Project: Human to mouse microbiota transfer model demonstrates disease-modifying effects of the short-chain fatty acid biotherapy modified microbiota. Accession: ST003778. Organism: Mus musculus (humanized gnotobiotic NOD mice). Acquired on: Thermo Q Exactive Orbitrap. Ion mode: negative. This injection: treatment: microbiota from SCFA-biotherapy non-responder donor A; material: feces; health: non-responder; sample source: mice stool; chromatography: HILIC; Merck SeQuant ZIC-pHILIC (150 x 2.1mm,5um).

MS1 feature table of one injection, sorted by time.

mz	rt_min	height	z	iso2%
432.0598	10.84	9.0e5	-	-
153.0288	10.84	9.0e5	-	-
339.0918	10.84	7.7e5	-	-
152.0367	10.84	5.3e5	-	-
187.0893	10.84	4.9e5	-	-
358.1132	10.84	4.6e5	-	-
178.0434	10.84	4.1e5	-	-
146.0456	10.85	2.3e6	-	-
206.0189	10.85	2.2e6	-	-
398.0542	10.85	1.1e6	-	-
144.0450	10.85	5.9e5	-	-
329.0473	10.85	5.8e5	-	-
140.0490	10.85	4.8e5	-	-
136.0342	10.85	4.3e5	-	-
173.0451	10.85	4.1e5	-	-
223.0821	10.85	4.1e5	-	-
191.0106	10.85	4.1e5	-	-
92.0656	10.85	3.9e5	-	-
215.0921	10.87	1.3e6	-	-
192.9975	10.87	1.0e6	-	-
222.0695	10.87	4.2e5	-	-
150.1033	10.87	3.8e5	-	-
114.9360	10.87	3.8e5	-	-
453.1504	10.87	3.7e5	-	-
219.1751	10.87	3.6e5	-	-
103.0397	10.87	3.0e5	-	-
289.0553	10.88	2.2e6	-	-
135.0660	10.88	1.3e6	-	-
192.0050	10.88	1.3e6	-	-
220.0721	10.88	1.0e6	-	-
227.0405	10.88	6.9e5	-	-
150.0556	10.88	5.3e5	-	-
436.1233	10.88	4.7e5	-	-
351.0551	10.90	1.7e6	-	-
272.1253	10.90	1.6e6	-	-
194.0929	10.90	9.4e5	-	-
564.1425	10.90	8.9e5	-	-
276.0976	10.90	6.1e5	-	-
257.0779	10.90	4.8e5	-	-
307.1036	10.91	1.0e6	-	-
